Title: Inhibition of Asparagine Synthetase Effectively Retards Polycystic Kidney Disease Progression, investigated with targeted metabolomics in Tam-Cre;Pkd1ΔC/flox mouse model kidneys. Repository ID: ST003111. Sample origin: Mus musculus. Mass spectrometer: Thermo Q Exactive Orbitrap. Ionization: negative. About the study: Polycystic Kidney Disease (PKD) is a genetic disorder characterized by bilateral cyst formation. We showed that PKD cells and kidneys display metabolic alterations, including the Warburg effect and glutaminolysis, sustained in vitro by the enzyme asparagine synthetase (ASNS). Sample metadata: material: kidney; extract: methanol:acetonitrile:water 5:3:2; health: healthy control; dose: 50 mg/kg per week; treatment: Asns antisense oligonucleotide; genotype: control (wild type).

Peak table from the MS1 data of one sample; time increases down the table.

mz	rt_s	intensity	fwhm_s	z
177.968	95	1.5e5	5	-
121.030	95	9.6e4	1	-
98.025	95	3.0e5	5	-
126.965	96	4.9e5	2	-
80.917	96	4.1e5	3	-
113.036	96	1.5e5	1	-
109.041	96	1.1e5	3	-
99.020	96	1.2e5	2	-
113.036	96	1.6e5	3	-
117.019	96	7.3e4	52	-
86.025	97	1.6e5	3	-
126.965	97	4.8e5	1	-
121.030	97	1.1e5	3	-
141.017	97	3.8e5	3	-
75.009	97	3.5e5	7	-
83.025	97	8.3e5	3	-
92.025	97	8.5e4	14	-
283.082	98	5.1e5	8	1
98.025	98	2.8e5	2	-
120.032	98	1.2e5	3	-
126.965	99	4.8e5	2	-
151.040	99	2.0e5	4	-
99.020	99	1.4e5	2	-
116.929	99	9.9e5	4	-
98.025	99	2.7e5	2	-
177.968	99	1.6e5	4	-
194.906	99	2.2e5	2	-
141.017	100	4.2e5	1	-
115.051	100	2.8e5	5	-
113.036	100	1.6e5	11	-
86.025	100	1.6e5	13	-
99.020	100	1.2e5	1	-
91.004	100	7.5e4	21	-
141.017	101	4.5e5	2	-
126.965	101	4.9e5	2	-
116.929	102	9.3e5	2	-
99.020	102	1.2e5	2	-
126.965	102	4.8e5	2	-
98.025	102	2.6e5	8	-
85.004	102	1.2e5	1	-
68.014	103	2.9e5	6	1
99.020	103	1.3e5	1	-
158.979	104	8.4e4	32	1
172.994	104	2.9e5	8	-
232.061	104	7.6e4	2	-
83.025	104	9.6e5	6	-
443.167	104	7.8e5	1	1
457.183	104	1.8e5	1	-
99.020	104	1.5e5	11	-
336.073	104	1.4e5	1	-
250.072	104	1.2e5	1	-
256.032	104	1.1e5	1	-
230.013	105	3.1e5	1	-
275.023	105	2.0e5	1	-
109.041	105	1.6e5	8	-
407.065	105	1.5e5	1	-
227.997	105	1.4e5	1	-
206.082	105	1.3e5	1	-
308.117	105	1.1e5	1	-
609.146	105	1.1e5	1	-
239.069	105	7.1e4	2	-
208.992	105	5.6e5	1	-
662.310	105	4.5e5	1	2
215.992	105	2.9e5	1	-
371.135	105	2.3e5	1	-
269.034	105	1.7e5	1	-
395.055	105	1.4e5	1	-
434.058	105	1.3e5	1	-
175.098	105	1.3e5	2	-
252.088	105	1.1e5	1	-
275.104	105	1.1e5	1	-
249.007	105	9.7e4	1	-
188.972	105	8.9e4	14	-
204.124	105	7.4e4	1	-
164.072	105	7.4e4	1	-
404.193	105	8.7e5	1	-
401.182	105	4.6e5	2	1
242.049	105	4.5e5	1	-
365.197	105	3.0e5	1	-
247.028	105	2.1e5	1	-
214.108	105	2.0e5	1	-
278.107	105	1.5e5	1	-
332.117	105	1.5e5	2	-
291.091	105	1.3e5	1	-
642.322	105	9.4e4	1	-
397.115	105	9.0e4	1	-
297.098	105	7.5e4	2	-
230.997	106	5.3e5	1	-
399.166	106	4.9e5	2	1
459.093	106	4.8e5	1	-
218.997	106	3.0e5	2	-
317.124	106	3.0e5	1	-
455.069	106	2.5e5	1	-
304.122	106	2.3e5	1	-
233.012	106	2.1e5	1	-
415.161	106	1.5e5	2	-
121.029	106	1.5e5	6	-
236.093	106	1.4e5	1	-
242.013	106	1.2e5	1	-
273.098	106	1.0e5	2	-
287.023	106	8.7e4	2	-
172.098	106	9.3e5	1	-
431.098	106	6.6e5	1	1
213.976	106	5.7e5	1	-
271.070	106	3.8e5	1	-
407.172	106	3.3e5	1	-
345.155	106	3.3e5	2	1
375.166	106	2.0e5	1	-
240.124	106	1.9e5	2	-
202.051	106	1.8e5	1	-
227.140	106	1.6e5	1	-
277.129	106	1.4e5	1	-
253.108	106	1.4e5	1	-
204.080	106	1.3e5	1	-
439.161	106	1.2e5	1	-
210.994	106	9.8e4	1	-
235.119	106	8.3e4	2	-
217.108	106	8.0e4	2	-
258.135	106	7.7e4	2	-
144.923	106	7.5e4	3	-
508.140	106	7.3e4	2	-
243.992	106	9.4e5	1	-
513.071	106	6.0e5	1	-
126.965	106	5.1e5	3	-
213.002	106	3.9e5	1	-
193.072	106	3.8e5	2	-
430.208	106	2.7e5	1	-
350.161	106	2.1e5	1	-
135.045	106	1.9e5	1	-
201.113	106	1.7e5	4	-
96.960	106	1.6e5	2	-
212.999	106	1.3e5	1	-
237.113	106	1.1e5	1	-
80.965	106	1.0e5	2	-
397.150	106	9.8e4	1	-
219.124	106	6.7e5	1	-
243.171	106	4.7e5	1	1
433.208	106	3.9e5	2	-
499.092	106	3.6e5	1	-
379.213	106	3.3e5	2	1
317.034	106	3.1e5	1	-
547.018	106	3.1e5	1	-
213.012	106	3.1e5	1	-
453.177	106	2.9e5	1	-
177.059	106	2.8e5	2	-
248.093	106	2.6e5	1	-
271.061	106	2.5e5	3	-
301.039	106	2.2e5	1	-
321.156	106	2.0e5	2	-
275.096	106	1.9e5	1	-
239.129	106	1.9e5	2	-
205.108	106	1.4e5	1	-
463.088	106	1.4e5	1	-
283.264	106	9.1e4	4	-
262.112	106	8.3e4	1	-
235.028	106	7.3e4	2	-
223.043	107	8.9e5	1	-
242.140	107	7.5e5	1	1
289.166	107	5.8e5	2	-
266.140	107	3.2e5	2	-
477.104	107	2.0e5	1	-
347.171	107	1.9e5	4	-
316.123	107	5.6e5	1	-
184.067	107	5.6e5	1	-
306.138	107	5.3e5	1	-
261.134	107	4.9e5	1	-
216.124	107	4.8e5	1	-
405.122	107	3.6e5	1	-
361.151	107	2.9e5	2	-
245.085	107	2.8e5	1	-
485.107	107	2.4e5	1	-
387.202	107	2.3e5	2	-
198.114	107	2.3e5	2	-
334.133	107	2.2e5	1	-
217.003	107	1.9e5	11	-
330.138	107	1.7e5	1	-
120.032	107	1.5e5	15	-
183.103	107	1.3e5	4	-
298.130	107	1.0e5	1	-
259.119	107	9.1e4	3	-
320.154	107	7.3e5	1	-
326.088	107	6.0e5	1	-
377.197	107	4.2e5	1	-
435.224	107	4.1e5	2	-
245.139	107	4.1e5	2	-
353.034	107	3.7e5	2	-
425.182	107	3.1e5	1	-
393.139	107	2.9e5	2	-
391.198	107	2.6e5	2	-
207.088	107	2.3e5	2	-
419.192	107	2.2e5	1	-
259.155	107	1.9e5	1	-
284.150	107	1.9e5	2	-
379.123	107	1.9e5	1	-
319.122	107	1.7e5	2	-
246.992	107	1.6e5	2	-
429.213	107	1.6e5	5	-
729.865	107	1.5e5	1	-
271.119	107	1.3e5	2	-
171.048	107	1.1e5	1	-
